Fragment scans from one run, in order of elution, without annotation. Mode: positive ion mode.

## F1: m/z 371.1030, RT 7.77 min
369.4333;14 | 369.1892;38 | 369.1467;16 | 357.0680;17 | 356.0735;17 | 355.0713;46 | 303.0219;12 | 300.0652;21 | 299.0640;17 | 294.1439;8 | 286.0179;9 | 285.0097;100 | 281.0510;11 | 268.9873;12 | 267.0002;35 | 255.1194;9 | 253.1806;10 | 251.1255;8 | 241.9453;10 | 239.0900;14 | 223.1080;9 | 222.9332;9 | 209.0786;8 | 195.1026;11 | 181.0878;16 | 166.0483;8 | 157.0859;8 | 155.0718;13 | 141.0932;11 | 137.0572;11 | 123.0842;10 | 123.0420;19 | 115.0781;14 | 113.0610;20 | 109.1055;8 | 101.0607;12

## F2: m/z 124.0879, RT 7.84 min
124.0888;100 | 116.9742;2 | 115.9671;8 | 102.9566;4 | 93.0716;4 | 85.0511;3 | 84.0639;2

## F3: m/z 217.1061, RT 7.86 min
217.1067;100 | 132.0015;6 | 117.9592;9 | 116.9571;6 | 92.9084;7

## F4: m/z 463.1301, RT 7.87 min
461.3080;7 | 461.2332;7 | 430.0951;6 | 405.2218;8 | 403.3281;7 | 371.0989;9 | 361.0257;7 | 356.0760;8 | 355.0715;34 | 301.0580;7 | 300.0621;15 | 299.0647;65 | 297.0844;18 | 283.0420;9 | 282.0510;7 | 281.0526;29 | 266.9988;15 | 265.0188;20 | 251.1244;7 | 248.9902;7 | 235.1343;7 | 227.0418;13 | 226.0469;12 | 225.0495;44 | 223.0639;100 | 221.0857;9 | 209.0143;13 | 207.0348;51 | 193.0872;10 | 192.0792;7 | 192.0077;6 | 191.0031;20 | 165.0844;6 | 149.0534;11 | 123.0449;10 | 121.1002;8

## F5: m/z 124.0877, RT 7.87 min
124.0892;100 | 115.9644;12 | 102.9565;7 | 97.0771;5 | 95.0500;5

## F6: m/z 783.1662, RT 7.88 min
783.1744;100 | 781.4170;16 | 465.2835;14 | 423.2122;14 | 419.1250;17 | 403.2033;14 | 401.2162;22 | 399.2022;16 | 395.1648;17 | 306.1087;14 | 305.2029;15 | 304.0877;18 | 287.1632;14 | 277.1445;18 | 269.1364;20 | 268.1294;16 | 264.1706;17 | 255.1355;19 | 253.1496;14 | 239.1349;20 | 237.0486;15 | 199.0571;17 | 197.0799;14 | 191.0629;18 | 184.0418;17 | 183.0633;15 | 179.1118;18 | 166.1045;19 | 157.0893;16 | 138.0668;15 | 132.0747;13 | 125.0200;27 | 124.0914;16 | 123.1197;19 | 123.0422;28 | 97.1027;15

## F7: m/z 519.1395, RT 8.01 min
517.4375;5 | 517.2714;10 | 416.0417;13 | 415.0370;27 | 360.0243;5 | 359.0319;11 | 345.9879;6 | 344.9770;19 | 327.9717;8 | 326.9640;19 | 301.0629;18 | 300.0616;20 | 299.0619;100 | 296.1610;4 | 283.0466;5 | 282.0519;9 | 281.0524;61 | 266.9993;8 | 266.0216;5 | 265.0241;13 | 249.9918;4 | 248.9893;10 | 239.0989;9 | 225.0434;15 | 221.0901;5 | 210.0140;6 | 207.0363;8 | 191.0056;5 | 168.0579;7 | 167.0557;19 | 150.0430;8 | 149.0462;51 | 147.0676;25 | 123.0425;13 | 121.1020;5

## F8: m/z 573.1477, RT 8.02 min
573.1456;100 | 571.4854;3 | 571.2722;5 | 571.1721;2 | 459.2324;2 | 415.2110;3 | 373.0981;3 | 358.0743;2 | 356.0869;2 | 329.1535;4 | 301.0636;6 | 300.0700;3 | 285.0102;2 | 269.0007;4 | 238.0800;5 | 237.1124;3 | 237.0809;3 | 227.0393;5 | 225.0433;6 | 223.0627;4 | 221.1179;2 | 213.0891;2 | 211.0904;2 | 207.0336;2 | 197.0782;4 | 193.0822;3 | 184.0652;2 | 181.0834;4 | 167.0537;2 | 139.0755;2 | 139.0350;2 | 134.1061;2 | 123.0421;9 | 116.0677;3 | 113.0614;3 | 97.0638;4

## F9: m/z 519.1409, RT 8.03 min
517.4221;8 | 517.3388;5 | 517.2690;10 | 516.4401;4 | 503.1111;5 | 416.0439;10 | 415.0344;33 | 387.1921;4 | 359.0350;5 | 345.9765;14 | 344.9766;19 | 326.9646;12 | 313.1654;5 | 301.0600;11 | 300.0651;26 | 299.0645;100 | 281.0526;26 | 271.1135;4 | 266.9998;5 | 265.0195;10 | 248.9910;9 | 239.0967;9 | 225.0462;4 | 222.0876;5 | 197.0804;6 | 168.0566;7 | 167.0544;29 | 150.0471;10 | 149.0481;25 | 147.0668;17 | 123.0436;4

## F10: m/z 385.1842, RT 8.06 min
383.4289;6 | 383.2765;7 | 383.2058;10 | 383.1703;11 | 311.1472;10 | 299.0627;22 | 283.0366;9 | 281.0521;10 | 268.9763;8 | 267.0017;15 | 256.1306;6 | 255.1260;12 | 248.9902;9 | 233.1307;6 | 227.0217;10 | 225.0449;100 | 223.0640;20 | 219.1884;5 | 209.9617;5 | 209.0128;25 | 207.0326;49 | 197.1061;6 | 197.0792;19 | 193.0078;7 | 191.0000;40 | 189.0255;9 | 181.0467;6 | 153.0969;5 | 151.0782;13 | 149.0422;8 | 137.0574;16 | 133.0153;9 | 123.0439;10 | 99.0440;8 | 97.1019;6 | 95.0508;6

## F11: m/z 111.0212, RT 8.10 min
108.0134;7 | 106.0164;31 | 101.0133;6 | 98.9977;18 | 98.0057;23 | 97.0104;91 | 91.9912;7 | 89.0036;7 | 88.0049;100 | 84.9461;5 | 83.9984;6 | 80.9942;6 | 79.0003;46

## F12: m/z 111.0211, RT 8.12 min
111.0192;6 | 106.0157;48 | 102.9564;5 | 100.0141;12 | 99.0001;6 | 98.9637;5 | 98.0031;21 | 97.0110;100 | 89.0009;18 | 88.0048;26 | 83.9951;6 | 78.9995;18

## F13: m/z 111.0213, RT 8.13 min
109.0180;9 | 107.0114;7 | 106.0185;19 | 98.9637;5 | 98.0101;22 | 97.0100;69 | 93.0658;4 | 93.0045;15 | 89.0027;7 | 88.0047;100 | 87.0094;9 | 83.9965;19 | 79.9962;9 | 78.9996;37

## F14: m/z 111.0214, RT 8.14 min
109.0196;8 | 106.0158;29 | 100.0134;16 | 99.9847;4 | 98.0010;18 | 97.0103;100 | 96.0129;4 | 91.0311;4 | 89.0014;13 | 88.0056;97 | 83.9972;9 | 79.9977;22 | 78.9998;26

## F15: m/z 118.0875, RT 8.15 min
118.0865;100 | 100.9581;5 | 98.9632;2 | 76.9327;13

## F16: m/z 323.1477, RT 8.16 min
323.1501;100 | 321.2387;27 | 321.1681;90 | 321.1335;51 | 318.1858;18 | 289.2129;14 | 275.1617;18 | 265.1467;26 | 255.2344;22 | 249.1070;19 | 247.1016;15 | 243.8898;18 | 233.1477;18 | 223.0977;17 | 219.1368;33 | 213.1864;19 | 209.0765;16 | 200.9886;14 | 183.0568;20 | 179.1080;14 | 177.1604;17 | 169.0458;19 | 149.1368;17 | 148.1185;16 | 139.0760;23 | 137.0947;18 | 136.0487;17 | 125.8841;18 | 123.0831;15 | 121.0611;18 | 119.0832;15 | 114.0244;14 | 111.0403;18 | 109.1003;32 | 97.0666;14 | 80.0215;16

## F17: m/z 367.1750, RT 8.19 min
367.1787;80 | 365.3321;15 | 365.1960;66 | 365.1553;16 | 355.0708;15 | 307.1495;22 | 293.1303;13 | 277.1383;24 | 271.1768;22 | 259.1794;15 | 255.1329;20 | 237.1123;55 | 225.0055;14 | 223.0954;17 | 222.0865;17 | 221.0881;13 | 221.0082;13 | 207.0986;20 | 196.9722;15 | 195.0656;21 | 193.0823;18 | 190.0946;15 | 179.0712;14 | 171.1101;15 | 155.1071;14 | 137.0572;28 | 133.0996;15 | 125.1315;13 | 125.1008;14 | 124.8552;13 | 123.0432;100 | 121.0640;37 | 113.0610;30 | 111.0807;14 | 99.0800;13 | 93.0706;13

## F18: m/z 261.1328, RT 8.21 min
261.1292;100 | 249.9162;7 | 246.1149;9 | 243.1180;8 | 219.1204;10 | 196.9856;13 | 184.8865;15 | 171.0672;6 | 147.0820;11 | 126.9311;13 | 124.0857;13 | 107.0479;11 | 99.0459;7 | 84.9560;16

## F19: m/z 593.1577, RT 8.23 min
591.4182;15 | 591.2648;21 | 491.0556;12 | 490.0583;20 | 489.0560;36 | 420.9969;25 | 419.9977;24 | 418.9939;60 | 416.0347;15 | 415.0377;48 | 402.9734;21 | 401.9972;11 | 400.9864;16 | 357.0685;17 | 356.0709;23 | 355.0725;38 | 327.3386;12 | 326.9690;26 | 311.3140;11 | 310.3119;65 | 301.0684;15 | 300.0634;15 | 299.0639;65 | 285.0088;12 | 282.0552;15 | 281.0528;29 | 267.0025;16 | 251.1246;15 | 240.0938;19 | 239.0971;61 | 222.0858;11 | 221.0873;50 | 167.0569;27 | 149.0457;100 | 147.0661;31 | 123.0422;19

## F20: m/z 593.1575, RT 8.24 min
591.4750;15 | 591.2688;16 | 503.1141;12 | 489.0511;19 | 419.9978;19 | 418.9980;60 | 415.0388;30 | 402.9799;22 | 400.9855;32 | 384.9592;13 | 356.0734;20 | 355.0685;39 | 344.9748;18 | 327.3349;42 | 326.9684;14 | 310.3109;100 | 309.3271;41 | 301.0641;11 | 300.0554;11 | 299.0634;35 | 286.0171;14 | 285.0137;14 | 281.0495;20 | 271.1184;21 | 239.0965;88 | 237.1134;14 | 221.0852;17 | 183.0623;11 | 181.0886;18 | 179.0701;16 | 167.0572;18 | 163.0702;14 | 149.0470;52 | 147.0677;55 | 123.0430;29 | 91.0577;17

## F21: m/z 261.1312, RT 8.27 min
261.1327;100 | 251.8780;5 | 246.0358;8 | 242.1564;17 | 241.0442;14 | 236.8806;14 | 233.1234;9 | 215.0216;9 | 198.1628;7 | 177.1271;8 | 175.0690;10 | 164.1176;15 | 163.1106;11 | 120.0809;15 | 115.9626;10 | 99.0818;12

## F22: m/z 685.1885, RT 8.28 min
445.1194;39 | 431.0934;26 | 430.0927;40 | 429.0907;79 | 373.0949;26 | 372.0989;19 | 371.1039;72 | 360.0321;24 | 359.0293;78 | 357.0684;18 | 356.0749;32 | 355.0712;100 | 343.0018;18 | 341.0204;38 | 324.9847;15 | 300.0632;18 | 299.0625;51 | 285.0105;73 | 283.0392;16 | 282.0520;15 | 281.0531;53 | 268.9817;21 | 268.0006;27 | 267.0006;79 | 250.9697;24 | 248.9921;18 | 226.0448;17 | 225.0443;78 | 224.0656;22 | 223.0649;78 | 208.0365;17 | 207.0330;49 | 191.0023;24 | 167.0574;18 | 149.0461;51 | 147.0658;37

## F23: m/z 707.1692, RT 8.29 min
707.1683;100 | 705.3646;1 | 448.1292;2 | 447.1191;2 | 432.0851;1 | 431.0877;3 | 430.0915;2 | 429.0829;1 | 374.1009;1 | 373.0975;4 | 372.1036;4 | 371.1015;4 | 360.0278;1 | 359.0304;1 | 357.0700;3 | 356.0711;3 | 355.0726;3 | 301.0613;3 | 300.0623;2 | 299.0614;3 | 298.0820;1 | 297.0889;2 | 287.0070;1 | 286.0088;2 | 285.0091;2 | 281.0558;1 | 268.9986;2 | 267.0020;3 | 248.9891;1 | 225.0462;4 | 224.0670;2 | 223.0654;4 | 209.0308;1 | 208.0350;2 | 207.0333;4 | 149.0455;1

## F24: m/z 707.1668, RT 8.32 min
707.1700;100 | 705.5082;7 | 705.3928;13 | 704.3992;7 | 704.3271;8 | 645.5266;8 | 514.3956;9 | 419.1898;9 | 385.1902;12 | 363.2584;10 | 361.2799;8 | 355.0750;11 | 353.1169;8 | 345.1415;7 | 341.1606;9 | 333.1604;7 | 329.1674;10 | 267.1177;7 | 226.0464;9 | 216.0390;8 | 209.1189;7 | 197.0699;7 | 193.1245;7 | 193.0509;6 | 183.0678;7 | 181.0862;7 | 181.0536;7 | 167.0704;8 | 159.0616;6 | 153.0916;10 | 137.0617;10 | 123.1187;10 | 123.0834;11 | 123.0434;15 | 109.0637;7 | 95.0860;11

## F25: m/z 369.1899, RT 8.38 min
369.1899;100 | 367.3733;21 | 367.2092;24 | 357.0731;16 | 356.0752;26 | 355.0734;89 | 331.3374;16 | 312.2439;17 | 307.1527;29 | 285.0102;58 | 281.0468;20 | 279.1194;46 | 269.0420;16 | 266.9972;20 | 241.0745;21 | 237.1111;53 | 226.1873;21 | 223.0940;42 | 209.0148;18 | 197.0795;30 | 195.0650;17 | 191.1095;30 | 183.0608;26 | 181.0801;16 | 177.0910;45 | 137.0615;37 | 129.9909;16 | 123.0791;24 | 123.0413;82 | 115.0024;18 | 111.1196;21 | 110.1068;16 | 110.0738;17 | 99.0413;16 | 97.0693;16 | 91.0558;26

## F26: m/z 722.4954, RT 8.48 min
686.4425;33 | 685.4345;100 | 683.3593;6 | 665.4595;6 | 664.4623;17 | 663.4583;75 | 663.3934;9 | 608.3939;6 | 607.3918;29 | 551.3185;14 | 496.2729;16 | 495.2679;79 | 451.2104;6 | 440.2038;12 | 439.2031;52 | 419.2701;6 | 413.1883;9 | 403.1535;8 | 397.2693;8 | 383.1392;26 | 363.1793;7 | 351.1796;6 | 328.0877;10 | 327.0787;28 | 255.1215;15 | 251.1237;6 | 251.0527;9 | 237.1131;9 | 209.0774;7 | 197.0825;7 | 193.0842;10 | 151.1156;6 | 137.0928;6 | 123.0822;12 | 123.0416;29 | 102.0631;6

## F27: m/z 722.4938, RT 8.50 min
686.4337;16 | 685.4359;75 | 665.4636;9 | 664.4614;32 | 663.4589;100 | 608.4034;11 | 607.3867;21 | 552.3941;6 | 552.3342;6 | 551.3250;10 | 496.2722;19 | 495.2700;79 | 440.2177;10 | 439.2029;56 | 438.1857;5 | 423.1925;6 | 419.1782;6 | 385.1531;4 | 383.1454;29 | 329.1632;8 | 328.0788;8 | 327.0786;33 | 309.1321;4 | 267.1219;7 | 251.1235;4 | 251.0490;12 | 244.9987;4 | 211.0999;7 | 210.0834;6 | 205.0907;4 | 203.0843;4 | 195.1060;6 | 183.0634;4 | 121.0633;5 | 99.0451;4

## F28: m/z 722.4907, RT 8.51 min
719.3741;8 | 687.4459;5 | 686.4431;18 | 685.4367;100 | 665.4623;7 | 664.4592;45 | 663.4538;100 | 619.5052;5 | 608.3977;9 | 607.3947;33 | 552.3340;5 | 551.3301;12 | 496.2727;33 | 495.2668;80 | 459.2768;5 | 440.2038;9 | 439.2090;67 | 409.2916;5 | 384.1458;9 | 383.1394;36 | 373.2333;5 | 367.1434;7 | 361.1692;5 | 327.0803;43 | 312.3051;5 | 293.1665;7 | 283.1173;5 | 251.0448;10 | 237.1072;6 | 221.1959;5 | 197.0865;5 | 147.1202;6 | 139.0771;8 | 123.0818;5 | 123.0443;14 | 99.0451;5

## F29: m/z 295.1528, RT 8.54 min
295.1490;100 | 293.1414;43 | 283.0328;67 | 281.0590;66 | 268.0017;15 | 267.0001;58 | 265.0211;45 | 264.9874;16 | 248.9893;65 | 237.1163;21 | 236.9893;15 | 236.1308;14 | 225.0415;38 | 223.1651;14 | 223.0260;25 | 210.9876;18 | 209.0108;40 | 207.0355;45 | 205.0171;14 | 203.0051;20 | 194.0928;15 | 191.0036;28 | 181.0847;60 | 180.9801;14 | 178.9997;32 | 165.0553;15 | 159.1156;16 | 145.0988;17 | 129.0110;17 | 123.1217;21 | 123.0816;40 | 123.0400;30 | 115.1098;16 | 111.0790;15 | 105.0686;17 | 104.9835;16

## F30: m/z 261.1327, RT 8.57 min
261.1328;100 | 259.0633;8 | 243.0395;5 | 233.8971;5 | 227.1626;7 | 205.0975;6 | 195.0109;7 | 190.0986;7 | 189.1432;11 | 188.1531;8 | 185.1195;5 | 180.0996;7 | 168.9509;5 | 156.9628;4 | 147.1091;8 | 144.9846;7 | 141.9699;5 | 119.0001;7 | 116.9849;5 | 101.0753;8 | 95.0867;5

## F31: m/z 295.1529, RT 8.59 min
295.1504;51 | 293.1749;91 | 293.0976;17 | 283.0366;44 | 281.0530;34 | 277.0031;19 | 267.0028;78 | 265.0194;50 | 251.1403;14 | 250.0002;20 | 249.1109;16 | 248.9905;100 | 242.1329;14 | 237.1092;41 | 237.0772;14 | 235.1268;36 | 235.0997;19 | 230.1772;21 | 227.0207;19 | 225.0429;31 | 211.0362;15 | 209.0117;37 | 208.0345;15 | 191.0009;32 | 172.9922;15 | 169.0558;16 | 165.0900;19 | 149.1373;14 | 149.0263;19 | 133.0979;24 | 130.0788;15 | 123.0798;24 | 123.0415;14 | 121.0664;15 | 119.0889;25 | 99.0445;14

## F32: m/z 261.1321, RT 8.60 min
261.1314;100 | 259.1166;9 | 236.9075;7 | 228.0688;10 | 223.0623;6 | 205.1230;7 | 203.0931;9 | 186.0327;8 | 170.9928;8 | 157.0759;8 | 146.0752;8 | 132.0766;8 | 127.0786;9 | 123.0811;10 | 120.0836;10 | 109.0636;9

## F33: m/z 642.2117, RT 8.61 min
639.5529;28 | 639.4238;22 | 639.2994;38 | 420.9883;21 | 383.1735;36 | 376.0781;20 | 357.0544;29 | 355.0746;88 | 353.2207;20 | 341.1596;47 | 327.1513;41 | 313.1584;29 | 299.0596;64 | 297.0866;36 | 267.1168;26 | 238.0804;38 | 237.1553;29 | 237.0841;57 | 226.0462;20 | 224.0636;33 | 223.0615;47 | 209.0825;42 | 197.0745;29 | 195.1041;27 | 191.1062;27 | 191.0014;26 | 190.0990;22 | 179.0671;19 | 173.1219;20 | 163.0687;22 | 151.0228;21 | 137.0580;24 | 125.0602;22 | 123.0424;100 | 91.0574;21 | 79.0563;32

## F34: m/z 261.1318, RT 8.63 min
261.1353;100 | 242.1433;19 | 237.8654;7 | 225.1178;13 | 225.0392;13 | 221.0758;14 | 183.1005;13 | 123.0769;19 | 117.0720;13 | 116.9647;13 | 113.0598;16 | 103.0415;17 | 99.0841;15 | 85.0649;13

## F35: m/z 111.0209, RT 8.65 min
109.0197;16 | 106.0157;49 | 100.0156;6 | 98.9477;7 | 98.0063;10 | 97.0112;100 | 89.0012;25 | 88.0935;6 | 88.0059;79 | 83.9979;10 | 78.9988;22

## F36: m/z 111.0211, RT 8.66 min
109.0214;13 | 107.0125;6 | 106.0152;33 | 101.0124;4 | 100.0117;16 | 98.0069;33 | 97.0108;87 | 92.9986;5 | 91.0061;4 | 89.0032;16 | 88.0050;100 | 87.0044;5 | 84.9979;5 | 83.9982;9 | 79.9968;6 | 79.0003;23

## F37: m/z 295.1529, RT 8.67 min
295.1570;100 | 293.1742;16 | 293.1411;14 | 283.0334;30 | 282.0607;9 | 281.0547;38 | 278.9953;9 | 277.2128;12 | 267.0018;27 | 265.0182;31 | 253.1304;8 | 248.9889;26 | 237.1110;25 | 225.0402;14 | 221.1143;12 | 209.0821;15 | 207.0993;9 | 207.0390;11 | 203.1303;9 | 196.0735;9 | 192.0068;12 | 191.0043;29 | 182.1309;12 | 181.0518;9 | 180.0683;9 | 149.0983;17 | 143.0877;9 | 136.0856;9 | 125.1000;8 | 124.0471;8 | 123.0773;14 | 123.0434;37 | 111.0786;11 | 109.1081;12 | 96.9529;10 | 86.0666;9

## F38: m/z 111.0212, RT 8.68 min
106.0145;42 | 100.0143;12 | 98.9990;10 | 98.0080;38 | 97.0105;81 | 91.0067;6 | 89.0022;18 | 88.0055;100 | 83.9976;11 | 78.9988;12

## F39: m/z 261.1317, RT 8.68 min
261.1313;100 | 190.9974;9 | 187.1204;11 | 178.9671;16 | 161.0673;5 | 157.0864;7 | 148.1180;12 | 143.0717;8 | 128.0862;10 | 117.9538;10 | 112.0850;9

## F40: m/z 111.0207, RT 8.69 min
109.0175;6 | 107.0127;11 | 106.0156;19 | 101.0124;5 | 100.0099;5 | 98.0050;19 | 97.0101;100 | 89.0031;15 | 88.0050;97 | 83.9985;14 | 79.9973;5 | 78.9999;51

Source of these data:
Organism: Eggerthella lenta
Acquired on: maXis
Preparation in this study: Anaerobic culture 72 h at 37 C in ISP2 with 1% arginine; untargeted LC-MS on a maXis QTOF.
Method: maXis
Setting: anaerobic, 37 C
Medium: ISP2 with 1% arginine
Time: 72 h
Strain: DSM2243DSMZ
Data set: UCSF E lenta cultures of 30 isolates
Accession: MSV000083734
